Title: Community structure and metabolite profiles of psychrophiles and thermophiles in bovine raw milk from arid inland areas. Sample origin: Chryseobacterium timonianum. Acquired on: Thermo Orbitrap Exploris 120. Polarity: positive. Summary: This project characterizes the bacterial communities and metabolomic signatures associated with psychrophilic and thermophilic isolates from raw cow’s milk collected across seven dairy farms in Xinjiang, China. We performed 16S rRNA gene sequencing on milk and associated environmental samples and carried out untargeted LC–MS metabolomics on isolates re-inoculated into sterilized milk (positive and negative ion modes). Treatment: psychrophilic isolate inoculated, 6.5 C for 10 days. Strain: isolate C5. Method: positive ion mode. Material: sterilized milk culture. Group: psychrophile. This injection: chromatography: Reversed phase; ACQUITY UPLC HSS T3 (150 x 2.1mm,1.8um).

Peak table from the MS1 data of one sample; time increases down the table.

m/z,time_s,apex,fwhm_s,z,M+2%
258.098,242,1.3e5,2,-,-
318.197,242,5.0e4,2,-,-
260.186,242,5.7e4,3,-,-
379.229,242,5.5e4,3,2,-
259.152,243,1.1e5,5,-,-
376.758,243,8.6e4,3,2,-
460.256,243,8.8e4,2,1,-
359.715,243,5.2e4,2,-,-
237.170,244,1.6e5,5,1,-
357.237,244,1.5e5,2,2,-
696.439,244,1.0e5,2,1,-
348.723,244,1.0e5,3,-,-
667.952,244,2.3e5,17,-,-
217.192,244,2.2e5,5,-,-
258.980,244,1.6e5,14,-,-
340.210,244,6.6e4,2,-,-
106.065,244,5.6e4,2,-,-
316.017,244,4.9e4,5,-,-
181.102,245,3.6e5,2,1,-
334.480,245,3.3e5,17,-,-
334.731,245,2.6e5,19,-,-
323.724,245,1.9e5,15,-,-
362.988,245,1.0e5,16,-,-
199.126,245,5.6e4,2,-,-
259.181,245,1.1e5,14,-,-
268.187,245,1.1e5,10,-,-
272.059,245,9.6e4,4,-,-
259.381,245,7.9e4,3,-,-
315.616,245,7.8e4,12,-,-
431.296,245,6.4e4,12,3,-
345.737,245,5.2e4,8,-,-
405.275,245,4.7e4,5,-,-
267.986,245,2.3e5,14,-,-
445.972,245,1.6e5,23,-,-
212.126,245,1.1e5,5,-,-
370.736,245,1.1e5,2,2,-
460.313,245,7.5e4,9,-,-
335.232,245,4.9e4,13,-,-
210.090,245,4.8e4,5,-,-
379.250,245,2.2e5,2,2,-
